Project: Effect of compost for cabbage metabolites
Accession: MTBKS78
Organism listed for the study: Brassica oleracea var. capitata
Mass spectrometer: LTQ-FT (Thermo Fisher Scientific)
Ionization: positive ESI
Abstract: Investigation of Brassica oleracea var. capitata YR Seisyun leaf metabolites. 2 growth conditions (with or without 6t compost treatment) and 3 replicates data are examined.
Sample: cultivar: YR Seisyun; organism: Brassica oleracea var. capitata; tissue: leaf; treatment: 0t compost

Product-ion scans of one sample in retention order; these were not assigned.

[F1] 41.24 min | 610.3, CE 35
* 195.1 -> 0.15
* 236.3 -> 0.07
* 365.3 -> 0.12
* 366.3 -> 0.04
* 368.2 -> 0.12
* 397.2 -> 0.97
* 398.3 -> 0.26
* 436.2 -> 0.16
* 448.3 -> 1.00
* 449.2 -> 0.25
* 577.3 -> 0.23
* 578.3 -> 0.09

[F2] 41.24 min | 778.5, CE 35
* 281.5 -> 0.17
* 500.3 -> 1.00
* 518.4 -> 0.65
* 575.5 -> 0.33
* 579.4 -> 0.14
* 647.2 -> 0.10
* 660.0 -> 0.09
* 664.5 -> 0.10
* 665.6 -> 0.09
* 666.4 -> 0.13
* 693.3 -> 0.10
* 719.0 -> 0.15
* 759.8 -> 0.09
* 760.7 -> 0.12

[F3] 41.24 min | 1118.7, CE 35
* 316.5 -> 0.70
* 663.5 -> 0.69
* 665.3 -> 0.29
* 685.7 -> 0.37
* 800.4 -> 0.36
* 898.5 -> 0.37
* 919.1 -> 0.74
* 922.5 -> 0.46
* 956.4 -> 0.55
* 1007.2 -> 1.00
* 1084.9 -> 0.75

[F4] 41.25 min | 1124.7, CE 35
* 994.6 -> 0.08
* 995.7 -> 0.07
* 1037.6 -> 0.04
* 1038.7 -> 0.04
* 1065.7 -> 0.90
* 1066.6 -> 1.00
* 1105.7 -> 0.22
* 1106.7 -> 0.26

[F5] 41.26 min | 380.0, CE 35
* 311.9 -> 1.00

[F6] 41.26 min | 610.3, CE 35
* 195.1 -> 0.13
* 236.2 -> 0.06
* 365.3 -> 0.13
* 368.2 -> 0.11
* 397.3 -> 1.00
* 398.3 -> 0.21
* 436.2 -> 0.12
* 448.2 -> 1.00
* 449.2 -> 0.20
* 577.3 -> 0.23
* 578.3 -> 0.08

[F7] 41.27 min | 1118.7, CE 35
* 451.9 -> 0.43
* 489.6 -> 0.33
* 505.0 -> 0.86
* 506.7 -> 0.95
* 650.0 -> 0.67
* 670.4 -> 0.42
* 689.4 -> 0.37
* 762.8 -> 0.93
* 808.7 -> 0.43
* 956.6 -> 0.45
* 976.4 -> 1.00
* 990.4 -> 0.46
* 1037.0 -> 0.51
* 1100.8 -> 0.36

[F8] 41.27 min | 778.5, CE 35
* 281.3 -> 0.10
* 359.2 -> 0.16
* 446.8 -> 0.13
* 500.4 -> 1.00
* 517.6 -> 0.14
* 518.3 -> 0.45
* 525.4 -> 0.16
* 595.5 -> 0.14
* 648.1 -> 0.12
* 680.5 -> 0.20
* 699.4 -> 0.11
* 742.2 -> 0.20
* 759.3 -> 0.11
* 760.5 -> 0.33

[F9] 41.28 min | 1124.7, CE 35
* 994.6 -> 0.07
* 995.7 -> 0.07
* 1038.7 -> 0.04
* 1065.6 -> 0.77
* 1066.6 -> 1.00
* 1105.7 -> 0.17
* 1106.6 -> 0.25

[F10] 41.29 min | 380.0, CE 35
* 311.9 -> 1.00

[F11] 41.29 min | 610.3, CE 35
* 195.1 -> 0.17
* 236.1 -> 0.06
* 365.2 -> 0.12
* 366.3 -> 0.05
* 368.2 -> 0.12
* 397.3 -> 1.00
* 398.4 -> 0.28
* 436.1 -> 0.16
* 448.2 -> 0.95
* 449.2 -> 0.29
* 577.2 -> 0.24
* 578.4 -> 0.11

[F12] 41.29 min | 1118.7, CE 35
* 609.6 -> 0.51
* 709.6 -> 0.27
* 956.3 -> 0.13
* 1060.6 -> 0.10
* 1086.6 -> 1.00
